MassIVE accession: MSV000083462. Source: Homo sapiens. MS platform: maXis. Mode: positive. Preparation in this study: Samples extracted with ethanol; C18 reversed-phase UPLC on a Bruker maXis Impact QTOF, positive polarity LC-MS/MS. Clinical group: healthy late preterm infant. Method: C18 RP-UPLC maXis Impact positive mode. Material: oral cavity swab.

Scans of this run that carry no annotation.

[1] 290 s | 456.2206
456.219: 100.0%; 267.117: 91.2%; 211.090: 61.7%; 245.132: 35.6%
453.240: 26.6%; 453.273: 25.7%; 109.101: 18.2%; 163.109: 16.8%
125.092: 16.5%; 454.287: 16.4%

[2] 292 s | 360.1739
163.072: 100.0%; 105.032: 72.6%; 164.076: 13.5%; 106.034: 8.8%
107.083: 3.7%; 95.084: 3.4%; 151.108: 3.4%; 149.130: 2.9%
125.091: 2.8%; 153.086: 2.8%

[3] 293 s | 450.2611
227.124: 100.0%; 245.134: 49.8%; 125.094: 42.7%; 189.109: 37.4%
415.225: 25.8%; 171.098: 23.8%; 397.216: 17.5%; 97.099: 16.5%
228.127: 12.3%; 246.138: 6.1%

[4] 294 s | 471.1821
263.075: 100.0%; 471.181: 85.2%; 245.065: 53.4%; 301.090: 51.9%
319.102: 28.4%; 227.055: 23.4%; 227.125: 15.3%; 158.151: 13.1%
264.079: 12.4%; 283.079: 12.3%

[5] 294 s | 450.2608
227.124: 100.0%; 245.134: 54.8%; 125.094: 46.9%; 189.109: 40.3%
415.224: 33.8%; 171.098: 28.2%; 447.230: 17.4%; 97.100: 17.3%
397.218: 13.3%; 448.230: 10.5%

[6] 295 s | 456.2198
456.217: 100.0%; 453.242: 38.3%; 125.095: 24.7%; 155.102: 22.6%
149.091: 21.6%; 453.202: 20.0%; 165.086: 19.0%; 99.043: 17.9%
119.085: 17.0%; 107.082: 16.9%

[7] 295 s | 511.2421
511.243: 100.0%; 267.116: 32.6%; 509.269: 15.5%; 323.139: 13.3%
131.082: 8.7%; 133.097: 7.2%; 183.095: 5.9%; 125.093: 5.8%
135.074: 5.6%; 231.135: 5.2%

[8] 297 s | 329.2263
149.057: 100.0%; 105.031: 29.3%; 293.205: 17.9%; 109.099: 11.8%
157.119: 11.0%; 139.109: 10.8%; 193.119: 9.1%; 93.068: 7.5%
151.109: 7.0%; 163.109: 6.8%

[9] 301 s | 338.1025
338.100: 100.0%; 336.249: 81.1%; 149.059: 53.3%; 318.239: 36.7%
336.179: 35.0%; 289.128: 33.9%; 105.033: 32.0%; 123.115: 30.0%
245.070: 28.3%; 319.230: 28.3%

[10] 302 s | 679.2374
365.130: 100.0%; 337.099: 67.4%; 366.131: 24.7%; 338.104: 16.2%
351.209: 15.9%; 353.222: 12.0%; 387.198: 7.1%; 365.187: 5.4%
367.181: 4.7%; 367.138: 4.5%

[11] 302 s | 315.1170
149.057: 100.0%; 105.032: 40.5%; 150.061: 10.4%

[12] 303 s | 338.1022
338.100: 100.0%; 336.246: 39.7%; 123.078: 35.4%; 318.238: 35.4%
105.030: 33.2%; 149.058: 32.6%; 93.069: 32.3%; 135.079: 30.1%
109.098: 29.5%; 253.058: 24.0%

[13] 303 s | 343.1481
105.031: 100.0%; 163.073: 97.9%; 164.077: 12.6%; 95.084: 8.4%
145.098: 7.7%; 106.037: 6.7%; 170.189: 6.3%; 215.020: 5.3%
125.092: 4.6%; 147.113: 4.5%

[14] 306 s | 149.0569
105.034: 100.0%; 95.047: 39.4%; 77.036: 19.0%; 149.058: 11.4%
96.050: 4.8%; 106.034: 4.6%

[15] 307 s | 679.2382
365.129: 100.0%; 337.098: 49.0%; 366.134: 26.1%; 338.100: 12.4%
367.202: 7.1%; 351.207: 5.8%; 385.182: 4.6%; 353.223: 3.7%
363.168: 3.4%; 349.194: 3.3%

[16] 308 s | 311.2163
149.057: 100.0%; 105.032: 53.1%; 309.125: 37.6%; 193.120: 15.7%
309.196: 13.2%; 109.098: 10.5%; 107.084: 10.4%; 165.087: 9.2%
95.085: 8.7%; 91.052: 8.3%

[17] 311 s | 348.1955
113.058: 100.0%; 149.056: 11.9%; 121.025: 10.2%; 155.103: 10.0%
105.069: 9.0%; 109.101: 8.8%; 135.080: 8.5%; 111.042: 8.0%
149.092: 7.9%; 139.072: 7.5%

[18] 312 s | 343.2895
240.228: 100.0%; 105.031: 27.4%; 163.073: 24.6%; 241.230: 11.7%
183.171: 5.1%; 95.083: 3.3%; 109.098: 2.7%; 106.033: 2.6%
164.074: 2.4%

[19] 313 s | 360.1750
163.073: 100.0%; 105.031: 77.8%; 164.076: 10.7%; 106.035: 6.6%
151.109: 5.9%; 167.102: 4.4%; 97.063: 4.3%; 95.083: 4.2%
109.063: 4.0%; 155.104: 3.9%

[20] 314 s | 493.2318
493.232: 100.0%; 249.106: 48.2%; 305.131: 26.8%; 491.252: 10.3%
491.287: 10.2%; 245.134: 9.4%; 250.108: 8.6%; 267.117: 7.8%
105.031: 6.3%; 163.110: 5.6%

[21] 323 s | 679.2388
365.130: 100.0%; 337.098: 44.0%; 366.133: 17.1%; 338.101: 8.8%
335.213: 4.3%; 365.184: 3.9%; 677.375: 3.5%; 351.208: 3.4%
367.135: 3.2%; 383.171: 2.9%

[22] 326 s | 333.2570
149.057: 100.0%; 105.031: 27.5%; 150.061: 10.7%; 95.083: 4.0%
81.068: 3.1%; 106.035: 2.6%

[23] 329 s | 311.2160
149.056: 100.0%; 105.031: 46.7%; 121.098: 11.1%; 95.085: 10.8%
109.099: 9.2%; 133.097: 8.8%; 125.093: 8.3%; 81.067: 7.7%
93.068: 7.4%; 119.083: 6.4%

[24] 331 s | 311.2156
149.057: 100.0%; 105.031: 50.4%; 133.099: 13.4%; 95.084: 11.3%
119.083: 10.4%; 81.068: 9.2%; 105.069: 7.2%; 139.108: 6.0%
123.075: 6.0%; 107.083: 5.9%

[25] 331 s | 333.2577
149.057: 100.0%; 105.031: 21.7%; 150.061: 11.3%; 95.084: 4.3%
109.099: 4.0%; 93.069: 3.3%; 135.115: 2.5%; 121.099: 2.3%
81.067: 2.2%; 106.036: 2.0%

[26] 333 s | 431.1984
133.062: 100.0%; 429.272: 10.8%; 151.072: 8.4%; 134.066: 5.1%
429.215: 3.6%; 105.033: 3.5%; 353.186: 3.4%; 411.259: 3.3%
147.115: 3.2%; 149.057: 3.1%

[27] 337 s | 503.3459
503.346: 100.0%; 501.328: 19.2%; 501.261: 6.6%; 105.066: 3.2%
163.143: 2.8%; 167.104: 2.8%; 221.115: 2.8%; 105.034: 2.8%
245.062: 2.7%; 193.124: 2.6%

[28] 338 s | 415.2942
415.296: 100.0%; 413.281: 11.1%; 105.031: 3.9%; 263.075: 3.9%
149.057: 3.8%; 189.125: 3.7%; 109.100: 3.5%; 335.183: 3.3%
353.197: 2.9%; 413.231: 2.9%

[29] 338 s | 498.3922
133.084: 100.0%; 283.169: 70.8%; 199.165: 62.4%; 381.088: 62.1%
97.099: 58.3%; 125.093: 56.4%; 89.055: 51.4%; 151.073: 47.0%
495.278: 46.1%; 291.194: 42.6%

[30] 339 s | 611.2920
611.292: 100.0%; 423.192: 20.8%; 437.206: 10.0%; 211.091: 5.9%
424.194: 4.7%; 197.075: 3.7%; 227.124: 3.6%; 609.309: 3.4%
438.210: 3.0%; 213.108: 2.2%

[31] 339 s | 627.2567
627.257: 100.0%; 439.157: 46.8%; 624.022: 43.6%; 457.168: 43.3%
227.124: 39.0%; 453.171: 34.3%; 213.109: 27.5%; 263.076: 17.7%
471.183: 16.9%; 133.084: 15.5%

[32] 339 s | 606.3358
227.124: 100.0%; 401.210: 53.6%; 189.109: 40.5%; 213.109: 35.4%
383.200: 33.3%; 125.094: 31.0%; 397.215: 29.3%; 415.224: 23.1%
337.099: 22.3%; 571.298: 20.9%

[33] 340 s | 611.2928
611.292: 100.0%; 423.192: 26.0%; 609.318: 13.0%; 437.207: 8.4%
211.093: 7.6%; 337.096: 7.1%; 227.124: 7.0%; 267.152: 6.8%
133.083: 5.6%; 424.195: 5.1%

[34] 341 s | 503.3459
503.347: 100.0%; 501.326: 21.6%; 501.274: 9.4%; 501.241: 5.5%
125.093: 3.2%; 399.145: 3.1%; 435.169: 2.9%; 95.084: 2.8%
417.152: 2.8%; 109.101: 2.3%

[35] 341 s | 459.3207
459.322: 100.0%; 457.307: 13.3%; 457.240: 3.9%; 125.093: 2.5%
157.099: 2.4%; 189.123: 2.2%; 93.069: 2.2%; 155.104: 2.1%
133.096: 2.0%; 149.096: 1.6%

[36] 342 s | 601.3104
227.124: 100.0%; 413.211: 65.2%; 397.213: 41.2%; 125.094: 39.0%
189.109: 38.2%; 123.078: 35.7%; 583.304: 33.5%; 171.099: 28.2%
153.088: 23.3%; 414.213: 16.5%

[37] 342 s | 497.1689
497.169: 100.0%; 381.086: 34.5%; 233.074: 27.5%; 133.083: 15.8%
277.064: 13.9%; 382.089: 10.3%; 89.059: 10.2%; 495.320: 5.8%
283.172: 5.6%; 95.085: 5.2%

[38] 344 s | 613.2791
425.178: 100.0%; 613.279: 64.9%; 227.123: 32.8%; 611.325: 30.4%
611.293: 27.3%; 453.172: 21.6%; 301.087: 17.7%; 426.179: 16.8%
263.073: 16.3%; 245.065: 15.1%

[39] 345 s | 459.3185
459.320: 100.0%; 457.307: 28.5%; 263.073: 4.8%; 89.058: 3.5%
133.087: 3.5%; 105.031: 3.3%; 121.099: 3.1%; 399.135: 3.1%
149.058: 2.8%; 145.098: 2.8%

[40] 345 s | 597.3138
597.315: 100.0%; 595.336: 43.8%; 409.212: 19.1%; 227.124: 11.8%
437.208: 8.5%; 211.090: 6.2%; 594.315: 5.9%; 189.110: 5.8%
337.097: 5.4%; 171.103: 4.3%

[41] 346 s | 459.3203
459.322: 100.0%; 457.307: 65.5%; 457.255: 8.9%; 125.092: 6.2%
133.083: 5.8%; 109.097: 5.3%; 137.130: 5.0%; 145.097: 4.7%
149.058: 4.6%; 133.062: 4.2%

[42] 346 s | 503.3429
503.346: 100.0%; 317.167: 33.3%; 501.331: 25.0%; 501.257: 8.0%
318.171: 4.7%; 139.072: 3.6%; 195.098: 3.6%; 149.057: 3.5%
167.104: 3.5%; 137.129: 3.4%

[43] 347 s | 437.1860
437.186: 100.0%; 435.264: 11.2%; 119.084: 2.7%; 261.037: 1.9%
249.144: 1.8%; 303.117: 1.7%; 89.058: 1.6%; 120.087: 1.5%
369.188: 1.5%; 135.079: 1.5%

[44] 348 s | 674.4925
365.130: 100.0%; 437.187: 60.3%; 337.099: 39.3%; 133.083: 29.1%
163.072: 22.4%; 227.125: 20.8%; 459.272: 16.2%; 89.058: 16.0%
177.108: 13.3%; 335.214: 12.2%

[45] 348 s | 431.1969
119.083: 100.0%; 135.078: 74.0%; 107.083: 23.7%; 133.062: 23.5%
120.087: 8.3%; 129.053: 6.9%; 136.082: 6.5%; 111.041: 4.8%
147.062: 4.5%; 105.068: 3.6%

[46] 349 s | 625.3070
622.017: 100.0%; 625.308: 89.4%; 623.021: 25.2%; 437.207: 22.3%
539.995: 10.5%; 211.091: 7.0%; 438.211: 5.6%; 477.980: 4.8%
227.123: 4.0%; 558.005: 3.6%

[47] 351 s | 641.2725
641.273: 100.0%; 453.171: 78.0%; 227.124: 63.2%; 471.184: 45.0%
337.099: 31.3%; 263.075: 23.6%; 454.176: 20.8%; 335.213: 16.7%
639.328: 15.5%; 415.156: 15.3%

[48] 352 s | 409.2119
409.211: 100.0%; 407.229: 23.3%; 157.100: 13.0%; 161.129: 10.1%
245.044: 10.1%; 145.096: 9.7%; 159.115: 9.5%; 97.098: 8.9%
285.075: 8.4%; 147.114: 7.8%

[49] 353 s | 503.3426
503.346: 100.0%; 501.329: 43.3%; 501.275: 7.8%; 125.094: 3.6%
369.188: 3.2%; 371.209: 2.9%; 83.084: 2.7%; 125.058: 2.6%
470.299: 2.6%; 165.088: 2.4%

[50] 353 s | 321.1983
176.080: 100.0%; 161.056: 62.3%; 151.072: 50.1%; 133.060: 38.7%
321.198: 36.5%; 177.086: 17.1%; 259.165: 16.3%; 189.088: 15.0%
147.076: 13.0%; 159.078: 12.0%

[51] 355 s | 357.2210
163.073: 100.0%; 105.031: 62.8%; 179.069: 22.4%; 355.277: 22.2%
83.084: 15.7%; 121.026: 14.9%; 107.082: 12.5%; 111.079: 10.0%
81.068: 8.9%; 95.085: 8.8%

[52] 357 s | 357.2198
163.072: 100.0%; 105.032: 70.3%; 121.027: 15.0%; 97.099: 13.1%
355.277: 11.4%; 133.063: 9.0%; 179.065: 7.0%; 109.064: 6.3%
93.069: 6.1%; 83.083: 6.1%

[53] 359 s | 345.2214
105.032: 100.0%; 163.072: 86.9%; 109.099: 32.6%; 95.083: 27.4%
137.094: 23.0%; 123.078: 13.9%; 155.104: 9.7%; 164.076: 9.5%
189.108: 8.9%; 119.081: 8.8%

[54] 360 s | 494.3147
334.091: 100.0%; 149.057: 68.9%; 184.070: 55.6%; 105.031: 42.2%
475.099: 28.6%; 335.094: 17.4%; 371.074: 12.8%; 215.019: 11.1%
476.102: 10.0%; 285.060: 9.5%

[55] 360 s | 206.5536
105.032: 100.0%; 197.009: 62.5%; 178.999: 40.0%; 160.989: 20.3%
150.981: 18.1%; 95.047: 13.7%; 77.037: 13.5%; 168.993: 10.1%
106.034: 5.7%; 198.012: 4.7%

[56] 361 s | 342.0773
105.032: 100.0%; 149.057: 65.3%; 283.022: 21.7%; 150.981: 19.0%
238.996: 18.7%; 212.981: 16.8%; 195.007: 10.2%; 168.992: 9.0%
163.073: 8.0%; 150.061: 6.8%

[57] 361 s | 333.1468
149.057: 100.0%; 105.031: 30.4%; 150.060: 11.1%; 215.019: 6.3%
197.009: 4.5%; 106.035: 2.5%; 178.999: 2.4%

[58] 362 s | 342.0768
105.032: 100.0%; 149.057: 60.6%; 283.021: 20.2%; 238.996: 19.3%
212.981: 18.9%; 150.981: 18.4%; 195.007: 9.4%; 168.992: 8.2%
106.035: 8.1%; 163.073: 7.9%

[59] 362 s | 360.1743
149.056: 100.0%; 105.031: 59.5%; 163.072: 33.2%; 201.144: 31.4%
217.141: 20.1%; 127.108: 10.6%; 125.094: 10.3%; 343.243: 10.1%
107.085: 9.6%; 121.101: 8.6%

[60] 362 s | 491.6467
334.091: 100.0%; 149.057: 67.3%; 105.031: 43.4%; 475.098: 30.0%
371.073: 13.0%; 335.093: 12.1%; 215.019: 11.4%; 285.059: 9.3%
389.084: 9.1%; 476.102: 8.1%

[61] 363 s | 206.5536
105.032: 100.0%; 197.009: 69.0%; 178.997: 27.1%; 150.981: 23.6%
160.988: 22.0%; 95.046: 19.9%; 168.992: 14.8%; 77.037: 6.4%
105.010: 6.0%; 106.035: 4.7%

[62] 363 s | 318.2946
149.057: 100.0%; 150.060: 89.0%; 105.031: 51.8%; 106.035: 29.6%
151.063: 7.9%; 282.275: 2.2%

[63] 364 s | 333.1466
149.057: 100.0%; 105.031: 30.6%; 150.060: 11.3%; 215.018: 6.1%
197.008: 4.3%; 178.998: 2.3%; 106.035: 2.3%

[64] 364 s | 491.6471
334.090: 100.0%; 149.057: 84.6%; 105.031: 55.9%; 475.099: 30.9%
371.074: 18.8%; 215.020: 16.6%; 285.061: 15.0%; 120.078: 10.9%
335.095: 10.7%; 389.086: 10.1%

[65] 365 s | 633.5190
281.243: 100.0%; 299.253: 62.7%; 263.232: 54.8%; 245.223: 35.0%
282.246: 19.1%; 149.057: 16.8%; 155.140: 14.4%; 111.115: 13.2%
97.099: 12.8%; 300.256: 12.8%

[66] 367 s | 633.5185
281.242: 100.0%; 299.253: 72.0%; 263.233: 63.6%; 245.222: 37.1%
149.057: 22.3%; 282.246: 20.3%; 97.099: 16.7%; 155.140: 16.7%
111.114: 16.3%; 300.256: 16.2%

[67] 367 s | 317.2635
149.057: 100.0%; 105.032: 37.9%; 150.061: 10.5%; 95.083: 6.9%
109.099: 5.8%; 133.098: 4.6%; 81.069: 3.8%; 83.084: 3.3%
106.035: 3.1%; 147.115: 3.1%

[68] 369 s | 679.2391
365.130: 100.0%; 337.099: 47.8%; 366.132: 19.5%; 338.103: 10.2%
677.428: 7.4%; 411.228: 4.5%; 337.231: 4.4%; 365.227: 3.3%
677.335: 3.3%; 367.207: 2.9%

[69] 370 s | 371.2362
125.094: 100.0%; 97.099: 51.6%; 371.239: 35.1%; 189.108: 23.9%
263.078: 22.1%; 171.098: 20.7%; 245.067: 20.0%; 107.083: 16.7%
83.085: 16.3%; 127.109: 14.9%

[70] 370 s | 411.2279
411.228: 100.0%; 263.071: 3.5%; 245.069: 2.5%; 149.056: 2.0%
205.117: 1.9%; 105.067: 1.7%; 245.043: 1.7%; 107.081: 1.7%
133.098: 1.6%; 371.192: 1.6%

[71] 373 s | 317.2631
149.057: 100.0%; 95.084: 36.1%; 105.031: 32.0%; 109.099: 27.8%
81.068: 23.4%; 133.099: 15.6%; 97.099: 15.1%; 83.084: 14.0%
107.083: 14.0%; 135.114: 13.9%

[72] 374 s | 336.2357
261.095: 100.0%; 247.081: 90.2%; 95.084: 63.6%; 325.198: 45.7%
105.032: 44.1%; 243.088: 41.9%; 229.071: 40.4%; 217.070: 37.6%
81.068: 37.0%; 109.099: 34.1%

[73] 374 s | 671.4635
373.219: 100.0%; 391.230: 37.2%; 671.463: 28.9%; 374.224: 21.5%
355.210: 19.7%; 371.204: 11.6%; 392.234: 7.0%; 261.096: 6.7%
669.451: 4.7%; 339.244: 4.5%

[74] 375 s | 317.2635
149.057: 100.0%; 105.031: 40.9%; 95.083: 12.9%; 150.060: 11.2%
81.068: 10.9%; 109.098: 8.5%; 133.099: 5.9%; 97.098: 5.7%
147.115: 5.7%; 123.113: 5.5%

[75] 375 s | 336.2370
149.056: 100.0%; 105.032: 66.7%; 215.019: 56.7%; 150.061: 51.2%
109.099: 37.3%; 334.201: 36.7%; 197.011: 34.5%; 215.056: 29.4%
107.084: 28.5%; 233.066: 26.7%

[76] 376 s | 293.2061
151.109: 100.0%; 293.207: 57.0%; 95.047: 26.1%; 165.125: 16.8%
152.112: 10.2%; 107.083: 9.1%; 121.061: 9.0%; 91.053: 7.9%
109.100: 7.5%; 93.070: 7.2%

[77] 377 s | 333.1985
149.057: 100.0%; 105.031: 30.4%; 233.066: 11.6%; 150.060: 9.4%
247.082: 9.0%; 215.054: 6.3%; 229.069: 5.3%; 141.125: 4.7%
95.084: 2.8%; 215.017: 2.8%

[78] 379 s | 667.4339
371.203: 100.0%; 247.083: 59.3%; 389.214: 31.5%; 337.230: 25.6%
229.071: 25.1%; 353.196: 25.0%; 337.099: 24.2%; 372.207: 19.8%
351.115: 16.2%; 667.436: 15.5%

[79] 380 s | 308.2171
164.105: 100.0%; 192.135: 64.1%; 111.042: 26.1%; 288.195: 24.8%
290.208: 18.5%; 135.078: 18.4%; 193.136: 14.7%; 293.208: 13.1%
247.201: 12.6%; 122.059: 12.4%

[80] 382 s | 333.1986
149.057: 100.0%; 105.031: 31.7%; 150.061: 11.8%; 333.197: 4.1%
106.034: 3.1%

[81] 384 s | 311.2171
193.119: 100.0%; 149.057: 23.4%; 194.123: 12.7%; 105.031: 10.4%
123.042: 10.0%; 179.105: 6.8%; 151.073: 3.7%; 81.031: 3.2%
107.086: 3.0%; 105.067: 2.7%

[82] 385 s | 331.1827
149.057: 100.0%; 105.032: 21.5%; 150.061: 14.4%; 331.181: 10.9%
163.074: 3.5%; 311.182: 2.5%

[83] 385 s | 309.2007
193.119: 100.0%; 194.123: 12.1%; 123.042: 10.2%; 179.103: 5.4%
151.073: 2.9%

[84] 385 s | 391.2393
391.240: 100.0%; 311.193: 8.2%; 151.110: 6.0%; 223.171: 5.7%
215.022: 5.4%; 109.096: 5.2%

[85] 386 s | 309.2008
165.088: 100.0%; 193.119: 53.8%; 179.104: 18.5%; 166.092: 10.8%
194.124: 8.6%; 123.042: 7.9%; 263.197: 6.4%; 291.191: 5.7%
245.184: 5.6%; 151.110: 4.1%

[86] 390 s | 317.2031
149.057: 100.0%; 105.031: 38.0%; 150.061: 11.3%

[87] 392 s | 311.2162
149.057: 100.0%; 105.032: 38.6%; 179.104: 34.3%; 247.202: 24.8%
135.079: 22.2%; 95.082: 20.2%; 245.187: 18.9%; 111.043: 18.5%
291.190: 18.1%; 165.087: 16.5%

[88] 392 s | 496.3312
184.070: 100.0%; 496.328: 26.0%; 104.105: 24.1%; 185.074: 7.1%
149.059: 6.8%; 493.306: 6.2%; 494.303: 6.0%; 86.094: 5.3%
313.266: 4.9%; 479.331: 4.9%

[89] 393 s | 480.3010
339.286: 100.0%; 340.290: 23.7%; 135.114: 19.5%; 477.272: 11.7%
308.291: 10.2%; 121.100: 7.8%; 97.098: 7.7%; 247.237: 6.6%
478.288: 6.3%; 109.099: 5.7%

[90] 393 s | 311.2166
125.057: 100.0%; 149.057: 92.0%; 111.041: 41.7%; 105.031: 41.3%
135.078: 18.9%; 139.072: 17.3%; 97.063: 16.5%; 153.051: 16.2%
165.089: 14.6%; 181.085: 14.4%

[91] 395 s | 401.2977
147.114: 100.0%; 399.260: 92.1%; 135.115: 69.9%; 383.289: 66.6%
159.114: 65.3%; 175.110: 62.5%; 157.097: 62.0%; 163.075: 61.5%
365.282: 55.1%; 105.032: 54.1%

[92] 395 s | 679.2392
337.099: 100.0%; 365.130: 74.1%; 338.102: 18.7%; 366.134: 16.1%
335.214: 4.3%; 367.136: 2.3%; 337.230: 2.1%; 339.105: 2.1%

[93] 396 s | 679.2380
337.099: 100.0%; 365.130: 66.3%; 338.102: 19.5%; 366.133: 15.1%
335.214: 3.8%; 339.106: 2.5%; 367.135: 2.0%

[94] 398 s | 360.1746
163.073: 100.0%; 105.031: 61.1%; 164.076: 10.3%; 106.035: 7.3%
121.101: 3.9%; 91.054: 2.7%; 215.017: 2.6%; 287.069: 2.3%

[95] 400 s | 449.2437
449.245: 100.0%; 155.067: 57.2%; 419.170: 34.1%; 163.131: 21.6%
437.181: 21.3%; 401.162: 16.7%; 145.120: 16.2%; 163.073: 15.9%
149.058: 12.4%; 157.084: 12.1%

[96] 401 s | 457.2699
457.269: 100.0%; 397.288: 4.5%; 454.185: 2.5%; 105.034: 1.7%
149.058: 1.7%; 455.292: 1.5%; 133.097: 1.4%; 121.100: 1.4%
313.156: 1.2%; 417.346: 1.1%

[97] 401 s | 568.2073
149.057: 100.0%; 193.083: 11.4%; 150.061: 9.5%; 105.032: 7.5%
227.172: 3.5%; 565.289: 2.7%; 233.074: 2.6%

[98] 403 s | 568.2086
149.058: 100.0%; 227.172: 17.0%; 565.290: 12.6%; 193.082: 10.8%
150.061: 9.9%; 340.254: 8.6%; 105.032: 7.8%; 199.176: 7.5%
566.295: 4.2%; 86.094: 3.5%

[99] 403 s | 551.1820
149.057: 100.0%; 548.373: 26.3%; 163.073: 25.1%; 105.032: 16.4%
150.060: 10.4%; 506.401: 9.1%; 549.371: 8.1%; 333.090: 7.7%
549.302: 5.8%; 227.125: 5.7%

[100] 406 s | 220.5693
105.031: 100.0%; 215.019: 75.6%; 150.981: 39.6%; 197.009: 37.8%
178.999: 23.2%; 168.992: 15.8%; 95.047: 14.1%; 77.038: 9.8%
160.988: 9.6%; 209.020: 4.3%
